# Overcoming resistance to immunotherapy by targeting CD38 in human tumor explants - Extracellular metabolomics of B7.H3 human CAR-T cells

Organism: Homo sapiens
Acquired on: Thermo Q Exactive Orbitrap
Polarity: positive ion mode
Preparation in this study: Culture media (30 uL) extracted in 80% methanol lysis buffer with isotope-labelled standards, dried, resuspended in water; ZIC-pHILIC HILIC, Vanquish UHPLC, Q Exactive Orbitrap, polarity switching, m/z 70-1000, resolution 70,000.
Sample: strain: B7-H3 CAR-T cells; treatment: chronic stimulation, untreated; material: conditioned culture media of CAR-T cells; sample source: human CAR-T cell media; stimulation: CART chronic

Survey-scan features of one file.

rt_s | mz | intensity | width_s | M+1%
507 | 137.035 | 1.1e6 | 11 | -
507 | 259.140 | 1.0e6 | 14 | -
507 | 247.058 | 8.7e5 | 9 | -
507 | 130.098 | 8.6e5 | 14 | -
507 | 290.123 | 5.5e5 | 33 | -
507 | 218.077 | 5.5e5 | 10 | -
507 | 199.083 | 5.4e5 | 9 | -
507 | 354.103 | 4.6e5 | 22 | -
507 | 200.103 | 4.2e5 | 11 | -
507 | 218.114 | 4.1e5 | 8 | -
507 | 178.123 | 3.8e5 | 63 | -
507 | 210.087 | 3.6e5 | 47 | -
507 | 133.069 | 3.4e5 | 9 | -
508 | 185.056 | 3.6e6 | 11 | -
508 | 276.144 | 2.6e6 | 10 | 13
508 | 230.114 | 1.8e6 | 16 | -
508 | 167.045 | 1.7e6 | 10 | -
508 | 169.061 | 7.9e5 | 11 | -
508 | 402.079 | 5.7e5 | 9 | -
508 | 166.098 | 5.3e5 | 39 | -
508 | 196.061 | 4.8e5 | 10 | -
508 | 151.050 | 4.1e5 | 9 | -
508 | 221.113 | 3.5e5 | 13 | -
510 | 256.093 | 2.9e6 | 11 | 12
510 | 258.110 | 1.2e6 | 13 | -
510 | 177.088 | 6.0e5 | 14 | -
510 | 287.081 | 4.5e5 | 14 | -
510 | 190.119 | 4.0e5 | 9 | -
510 | 192.098 | 3.5e5 | 6 | -
511 | 175.085 | 6.9e5 | 11 | -
511 | 278.135 | 3.4e5 | 8 | -
512 | 160.061 | 2.1e6 | 10 | -
512 | 129.066 | 2.0e6 | 11 | -
512 | 222.097 | 1.5e6 | 10 | -
512 | 127.050 | 1.4e6 | 11 | -
512 | 303.119 | 8.7e5 | 13 | -
512 | 207.098 | 8.3e5 | 15 | -
512 | 248.137 | 6.2e5 | 11 | -
512 | 234.097 | 5.7e5 | 10 | -
512 | 140.071 | 5.3e5 | 13 | -
512 | 211.019 | 4.3e5 | 6 | -
512 | 126.103 | 4.1e5 | 14 | -
512 | 252.108 | 4.0e5 | 14 | -
512 | 379.102 | 3.7e5 | 5 | -
513 | 239.139 | 3.2e6 | 16 | 17
513 | 155.045 | 3.2e6 | 9 | -
513 | 381.086 | 3.0e6 | 9 | 17
513 | 336.068 | 2.4e6 | 10 | -
513 | 262.129 | 2.4e6 | 10 | 13
513 | 250.092 | 2.2e6 | 13 | -
513 | 189.087 | 1.9e6 | 13 | -
513 | 275.087 | 1.8e6 | 9 | -
513 | 172.061 | 1.7e6 | 14 | -
513 | 109.076 | 1.4e6 | 14 | -
513 | 298.094 | 1.4e6 | 8 | -
513 | 349.091 | 1.3e6 | 7 | -
513 | 199.071 | 1.3e6 | 10 | -
513 | 88.076 | 1.2e6 | 67 | -
513 | 287.135 | 1.1e6 | 13 | -
513 | 233.063 | 9.9e5 | 9 | -
513 | 309.129 | 9.9e5 | 11 | -
513 | 248.076 | 8.2e5 | 9 | -
513 | 326.089 | 7.8e5 | 8 | -
513 | 260.124 | 7.3e5 | 8 | -
513 | 333.093 | 7.3e5 | 7 | -
513 | 142.050 | 7.1e5 | 15 | -
513 | 220.082 | 6.8e5 | 13 | -
513 | 303.049 | 6.3e5 | 5 | -
513 | 327.109 | 6.1e5 | 9 | -
513 | 284.076 | 5.4e5 | 17 | -
513 | 198.076 | 5.3e5 | 10 | -
513 | 274.103 | 5.1e5 | 10 | -
513 | 249.054 | 4.6e5 | 13 | -
513 | 181.061 | 4.6e5 | 9 | -
513 | 102.091 | 4.3e5 | 8 | -
513 | 333.060 | 4.0e5 | 6 | -
513 | 348.094 | 4.0e5 | 7 | -
513 | 150.066 | 3.9e5 | 5 | -
513 | 183.077 | 3.4e5 | 40 | -
514 | 114.091 | 3.7e6 | 51 | 7
514 | 241.130 | 3.5e6 | 10 | 11
514 | 143.045 | 2.4e6 | 8 | -
514 | 325.052 | 1.9e6 | 7 | -
514 | 208.082 | 1.8e6 | 7 | -
514 | 261.054 | 1.7e6 | 7 | -
514 | 393.117 | 1.7e6 | 7 | -
514 | 201.087 | 1.6e6 | 20 | -
514 | 147.077 | 1.4e6 | 11 | -
514 | 202.072 | 9.4e5 | 15 | -
514 | 346.079 | 8.7e5 | 5 | -
514 | 166.071 | 8.4e5 | 10 | -
514 | 377.086 | 8.4e5 | 8 | -
514 | 190.071 | 7.7e5 | 10 | -
514 | 228.098 | 6.4e5 | 24 | -
514 | 392.121 | 6.3e5 | 5 | -
514 | 332.075 | 5.4e5 | 8 | -
514 | 164.055 | 5.3e5 | 15 | -
514 | 164.092 | 4.9e5 | 15 | -
514 | 186.160 | 4.9e5 | 11 | -
514 | 262.092 | 4.5e5 | 18 | -
514 | 392.288 | 4.2e5 | 90 | -
514 | 112.112 | 4.2e5 | 81 | -
514 | 218.102 | 4.0e5 | 13 | -
514 | 192.108 | 3.4e5 | 14 | -
515 | 347.075 | 2.9e6 | 6 | -
515 | 417.148 | 2.0e6 | 9 | 21
515 | 183.087 | 1.1e6 | 8 | -
515 | 363.049 | 9.6e5 | 6 | -
515 | 306.057 | 9.1e5 | 8 | -
515 | 262.056 | 8.3e5 | 8 | -
515 | 166.090 | 8.2e5 | 10 | -
515 | 382.151 | 7.9e5 | 6 | -
515 | 216.087 | 7.2e5 | 11 | -
515 | 375.071 | 7.2e5 | 6 | -
515 | 289.055 | 6.7e5 | 10 | -
515 | 257.075 | 6.2e5 | 9 | -
515 | 432.131 | 5.3e5 | 5 | -
515 | 190.144 | 4.9e5 | 5 | -
515 | 304.102 | 4.7e5 | 7 | -
515 | 273.108 | 4.4e5 | 14 | -
515 | 213.094 | 4.3e5 | 9 | -
515 | 129.055 | 4.0e5 | 20 | -
515 | 305.098 | 3.9e5 | 14 | -
515 | 260.172 | 3.9e5 | 8 | -
515 | 354.084 | 3.6e5 | 8 | -
515 | 275.124 | 3.5e5 | 10 | -
516 | 307.026 | 3.6e6 | 6 | -
516 | 341.124 | 3.2e6 | 6 | -
516 | 370.115 | 2.4e6 | 8 | 13
516 | 372.131 | 1.9e6 | 6 | -
516 | 390.106 | 1.7e6 | 6 | -
516 | 407.076 | 1.6e6 | 7 | -
516 | 286.140 | 1.6e6 | 11 | -
516 | 307.066 | 1.3e6 | 13 | -
516 | 388.162 | 1.3e6 | 7 | -
516 | 495.078 | 1.2e6 | 5 | -
516 | 186.076 | 1.0e6 | 13 | -
516 | 306.030 | 9.7e5 | 6 | -
516 | 215.066 | 9.0e5 | 9 | -
516 | 494.080 | 8.1e5 | 6 | -
516 | 218.066 | 7.4e5 | 9 | -
516 | 470.168 | 7.3e5 | 6 | -
516 | 245.066 | 7.3e5 | 15 | -
516 | 323.000 | 6.8e5 | 6 | -
516 | 258.045 | 6.4e5 | 10 | -
516 | 346.125 | 5.2e5 | 16 | -
516 | 383.116 | 4.7e5 | 6 | -
516 | 293.098 | 4.0e5 | 26 | -
516 | 278.087 | 4.0e5 | 21 | -
516 | 371.134 | 3.6e5 | 6 | -
518 | 123.044 | 6.9e5 | 11 | -
518 | 369.119 | 6.4e5 | 5 | -
518 | 167.082 | 5.1e5 | 77 | -
518 | 380.048 | 3.5e5 | 6 | -
519 | 301.074 | 2.8e6 | 9 | -
519 | 246.061 | 1.7e6 | 8 | -
519 | 490.121 | 1.6e6 | 7 | -
519 | 489.124 | 6.7e5 | 7 | -
519 | 147.040 | 4.4e5 | 8 | -
520 | 202.035 | 3.1e6 | 13 | -
520 | 263.087 | 1.4e6 | 13 | -
520 | 368.136 | 6.8e5 | 11 | -
520 | 333.099 | 6.2e5 | 11 | -
520 | 227.055 | 6.0e5 | 10 | -
520 | 173.056 | 5.3e5 | 15 | -
520 | 574.196 | 3.8e5 | 6 | -
521 | 238.092 | 7.9e5 | 17 | -
521 | 142.086 | 5.9e5 | 17 | -
521 | 248.113 | 5.4e5 | 10 | -
522 | 351.158 | 1.8e6 | 13 | -
522 | 231.098 | 1.4e6 | 34 | -
522 | 191.103 | 1.3e6 | 13 | -
522 | 299.135 | 8.6e5 | 13 | -
523 | 110.071 | 2.7e6 | 5 | -
524 | 603.066 | 5.9e5 | 10 | -
524 | 236.077 | 3.6e5 | 18 | -
526 | 336.053 | 2.8e6 | 22 | -
526 | 370.115 | 2.5e6 | 3 | -
526 | 102.055 | 2.4e6 | 8 | -
526 | 85.028 | 2.1e6 | 10 | -
526 | 283.050 | 1.5e6 | 21 | -
526 | 605.064 | 1.0e6 | 18 | -
526 | 97.029 | 7.8e5 | 11 | -
526 | 109.029 | 4.3e5 | 10 | -
526 | 352.162 | 3.9e5 | 9 | -
526 | 80.948 | 3.4e5 | 10 | -
527 | 448.051 | 3.5e6 | 21 | -
527 | 219.134 | 2.3e6 | 14 | -
527 | 391.053 | 2.2e6 | 19 | -
527 | 104.079 | 1.8e6 | 13 | -
527 | 84.044 | 8.5e5 | 17 | -
527 | 163.080 | 6.0e5 | 11 | -
527 | 656.070 | 5.2e5 | 16 | -
527 | 184.133 | 3.8e5 | 10 | -
527 | 328.114 | 3.7e5 | 8 | -
528 | 144.102 | 3.0e6 | 14 | -
528 | 707.076 | 2.3e6 | 14 | -
528 | 285.047 | 2.2e6 | 19 | -
528 | 104.135 | 2.2e6 | 13 | -
528 | 342.044 | 2.0e6 | 21 | -
528 | 179.041 | 1.8e6 | 21 | -
528 | 200.165 | 1.5e6 | 13 | -
528 | 104.119 | 1.3e6 | 9 | -
528 | 186.149 | 9.2e5 | 10 | -
528 | 79.229 | 7.0e5 | 18 | -
528 | 160.043 | 5.9e5 | 21 | -
528 | 148.114 | 4.7e5 | 5 | -
529 | 133.074 | 3.6e6 | 6 | -
529 | 282.064 | 2.8e6 | 11 | -
529 | 318.129 | 2.4e6 | 11 | 17
529 | 291.160 | 2.0e6 | 19 | -
529 | 495.063 | 1.6e6 | 18 | -
529 | 81.045 | 8.7e5 | 9 | -
529 | 181.038 | 7.8e5 | 11 | -
529 | 344.041 | 6.8e5 | 17 | -
530 | 105.104 | 3.7e6 | 14 | -
530 | 310.113 | 2.5e6 | 14 | -
530 | 332.095 | 2.1e6 | 10 | -
530 | 714.064 | 1.7e6 | 17 | -
530 | 137.046 | 1.5e6 | 25 | -
530 | 395.048 | 1.4e6 | 11 | -
530 | 552.061 | 1.3e6 | 15 | -
530 | 304.046 | 1.2e6 | 6 | -
530 | 554.057 | 9.8e5 | 16 | -
530 | 488.178 | 8.4e5 | 7 | -
530 | 139.050 | 8.1e5 | 21 | -
530 | 79.451 | 5.2e5 | 15 | -
531 | 442.060 | 2.3e6 | 19 | -
531 | 177.044 | 1.9e6 | 21 | -
531 | 450.048 | 1.9e6 | 18 | -
531 | 503.052 | 1.9e6 | 21 | -
531 | 82.053 | 1.8e6 | 14 | -
531 | 95.060 | 1.3e6 | 26 | -
531 | 721.055 | 1.3e6 | 18 | -
531 | 716.061 | 1.2e6 | 18 | -
531 | 256.093 | 1.1e6 | 10 | -
531 | 658.067 | 1.1e6 | 17 | -
531 | 389.056 | 9.9e5 | 16 | -
531 | 79.228 | 7.0e5 | 16 | -
531 | 79.007 | 5.9e5 | 16 | -
531 | 79.006 | 5.1e5 | 15 | -
531 | 110.041 | 4.6e5 | 9 | -
533 | 104.136 | 2.2e6 | 5 | -
533 | 393.050 | 2.1e6 | 19 | -
533 | 107.065 | 1.7e6 | 6 | -
533 | 121.063 | 1.0e6 | 11 | -
533 | 220.118 | 1.0e6 | 16 | -
533 | 194.081 | 8.5e5 | 9 | -
533 | 268.111 | 7.1e5 | 19 | -
534 | 389.180 | 2.0e6 | 7 | -
534 | 111.068 | 2.0e6 | 15 | -
534 | 287.044 | 1.5e6 | 18 | -
534 | 712.067 | 1.4e6 | 17 | -
534 | 607.061 | 1.3e6 | 15 | -
534 | 292.103 | 1.2e6 | 16 | -
534 | 266.109 | 1.0e6 | 15 | -
534 | 78.067 | 9.9e5 | 10 | -
534 | 204.098 | 9.2e5 | 11 | -
534 | 258.219 | 9.2e5 | 10 | -
534 | 609.057 | 7.8e5 | 16 | -
534 | 188.128 | 7.1e5 | 16 | -
535 | 184.073 | 3.5e6 | 9 | -
535 | 156.024 | 2.1e6 | 15 | -
535 | 163.098 | 2.0e6 | 9 | -
535 | 187.070 | 1.6e6 | 15 | -
535 | 178.086 | 1.5e6 | 32 | -
535 | 259.107 | 1.5e6 | 10 | -
535 | 138.066 | 1.4e6 | 14 | -
535 | 81.045 | 1.2e6 | 10 | -
535 | 660.064 | 1.0e6 | 18 | -
535 | 200.041 | 9.6e5 | 7 | -
535 | 293.160 | 9.5e5 | 19 | -
535 | 212.103 | 8.7e5 | 11 | -
535 | 91.735 | 5.8e5 | 14 | -
535 | 104.121 | 4.2e5 | 11 | -
536 | 233.077 | 3.4e6 | 14 | -
536 | 202.108 | 2.6e6 | 13 | -
536 | 125.000 | 2.3e6 | 10 | -
536 | 93.045 | 1.5e6 | 17 | -
536 | 115.050 | 1.2e6 | 10 | -
536 | 184.097 | 1.0e6 | 23 | -
536 | 146.044 | 8.8e5 | 10 | -
536 | 553.060 | 7.5e5 | 9 | -
536 | 251.124 | 6.8e5 | 8 | -
536 | 72.056 | 6.7e5 | 9 | -
536 | 203.066 | 6.2e5 | 13 | -
536 | 123.055 | 6.1e5 | 22 | -
536 | 453.160 | 6.0e5 | 8 | -
536 | 129.055 | 6.0e5 | 11 | -
536 | 107.061 | 5.5e5 | 16 | -
537 | 156.128 | 1.7e6 | 14 | -
537 | 445.163 | 1.6e6 | 11 | -
537 | 156.066 | 1.4e6 | 18 | -
537 | 343.164 | 1.2e6 | 7 | -
537 | 215.066 | 9.3e5 | 10 | -
537 | 87.079 | 6.9e5 | 9 | -
537 | 142.087 | 6.9e5 | 14 | -
537 | 124.039 | 5.3e5 | 11 | -
538 | 196.064 | 3.5e6 | 13 | -
538 | 320.115 | 2.8e6 | 8 | -
538 | 156.086 | 2.6e6 | 14 | -
538 | 280.092 | 2.2e6 | 9 | -
538 | 112.087 | 2.0e6 | 21 | -
538 | 336.087 | 2.0e6 | 13 | -
538 | 263.146 | 1.9e6 | 13 | -
538 | 120.081 | 1.5e6 | 33 | -
538 | 190.119 | 1.3e6 | 10 | -
538 | 179.037 | 1.3e6 | 9 | -
538 | 230.096 | 1.2e6 | 14 | -
538 | 284.106 | 8.5e5 | 6 | -
538 | 186.076 | 8.1e5 | 36 | -
538 | 173.092 | 7.6e5 | 11 | -
538 | 307.111 | 3.9e5 | 8 | -
539 | 168.113 | 3.6e6 | 11 | -
539 | 166.086 | 2.6e6 | 36 | -
539 | 582.273 | 1.3e6 | 18 | -
539 | 362.084 | 8.5e5 | 10 | -
541 | 500.179 | 3.1e6 | 9 | 25
541 | 196.097 | 2.5e6 | 13 | -
541 | 259.091 | 3.7e5 | 9 | -
541 | 265.057 | 3.7e5 | 8 | -
542 | 318.079 | 8.4e5 | 10 | -
542 | 319.118 | 8.2e5 | 9 | -
542 | 91.052 | 4.1e5 | 7 | -
543 | 458.168 | 2.1e6 | 10 | -
543 | 296.098 | 1.9e6 | 13 | -
543 | 130.063 | 7.9e5 | 9 | -
543 | 97.029 | 7.3e5 | 18 | -
543 | 129.071 | 6.2e5 | 5 | -
543 | 393.060 | 6.0e5 | 8 | -
543 | 220.108 | 5.9e5 | 6 | -
543 | 208.061 | 4.2e5 | 6 | -
543 | 232.118 | 4.1e5 | 10 | -
544 | 273.108 | 3.3e6 | 11 | -
544 | 156.072 | 2.9e6 | 8 | -
544 | 372.131 | 2.5e6 | 13 | -
544 | 174.076 | 1.7e6 | 17 | -
544 | 237.108 | 1.1e6 | 14 | -
544 | 371.134 | 7.5e5 | 11 | -
544 | 376.090 | 7.1e5 | 8 | -
544 | 200.092 | 6.3e5 | 16 | -
544 | 131.082 | 6.0e5 | 11 | -
544 | 280.043 | 5.2e5 | 10 | -
544 | 315.088 | 4.6e5 | 14 | -
544 | 251.111 | 4.5e5 | 13 | -
544 | 288.055 | 3.7e5 | 7 | -
545 | 377.086 | 2.7e6 | 8 | -
545 | 148.043 | 2.0e6 | 9 | -
545 | 188.067 | 1.0e6 | 8 | -
545 | 369.088 | 8.5e5 | 8 | -
545 | 345.057 | 7.6e5 | 9 | -
545 | 335.013 | 6.6e5 | 10 | -
545 | 304.046 | 6.6e5 | 11 | -
545 | 167.082 | 6.2e5 | 16 | -
545 | 263.074 | 5.3e5 | 8 | -
545 | 335.034 | 5.2e5 | 9 | -
545 | 230.127 | 4.6e5 | 8 | -
545 | 166.053 | 3.9e5 | 7 | -
545 | 217.082 | 3.7e5 | 10 | -
545 | 367.039 | 3.4e5 | 5 | -
546 | 145.050 | 2.2e6 | 14 | -
546 | 184.108 | 1.6e6 | 10 | -
546 | 165.051 | 1.2e6 | 13 | -
546 | 204.087 | 1.1e6 | 18 | -
546 | 281.030 | 8.4e5 | 7 | -
546 | 172.097 | 8.3e5 | 14 | -
546 | 242.284 | 7.6e5 | 26 | -
546 | 225.087 | 6.8e5 | 11 | -
546 | 333.099 | 6.7e5 | 14 | -
546 | 188.092 | 5.8e5 | 15 | -
546 | 555.223 | 5.6e5 | 14 | -
546 | 675.139 | 5.5e5 | 8 | -
546 | 293.098 | 4.5e5 | 9 | -
546 | 98.060 | 4.4e5 | 52 | -
546 | 219.027 | 4.3e5 | 9 | -
546 | 457.171 | 3.4e5 | 9 | -
547 | 759.214 | 3.0e6 | 9 | 30
547 | 284.080 | 2.2e6 | 9 | -
547 | 244.079 | 1.9e6 | 8 | -
547 | 406.080 | 1.9e6 | 10 | -
547 | 579.152 | 1.6e6 | 15 | 22
547 | 127.039 | 1.5e6 | 16 | -
547 | 495.076 | 1.3e6 | 7 | -
547 | 163.060 | 1.3e6 | 17 | -
547 | 758.218 | 1.3e6 | 10 | -
547 | 277.103 | 1.2e6 | 7 | -
547 | 155.045 | 8.5e5 | 7 | -
547 | 578.155 | 7.4e5 | 16 | -
547 | 419.080 | 7.2e5 | 13 | -
547 | 247.092 | 6.8e5 | 13 | -
547 | 323.000 | 6.4e5 | 6 | -
547 | 571.166 | 6.4e5 | 7 | -
547 | 181.090 | 5.9e5 | 8 | -
547 | 239.017 | 5.6e5 | 9 | -
547 | 119.045 | 5.6e5 | 7 | -
547 | 389.167 | 5.4e5 | 13 | -
547 | 158.154 | 5.0e5 | 11 | -
547 | 275.087 | 5.0e5 | 11 | -
547 | 173.056 | 5.0e5 | 7 | -
547 | 157.050 | 4.3e5 | 8 | -
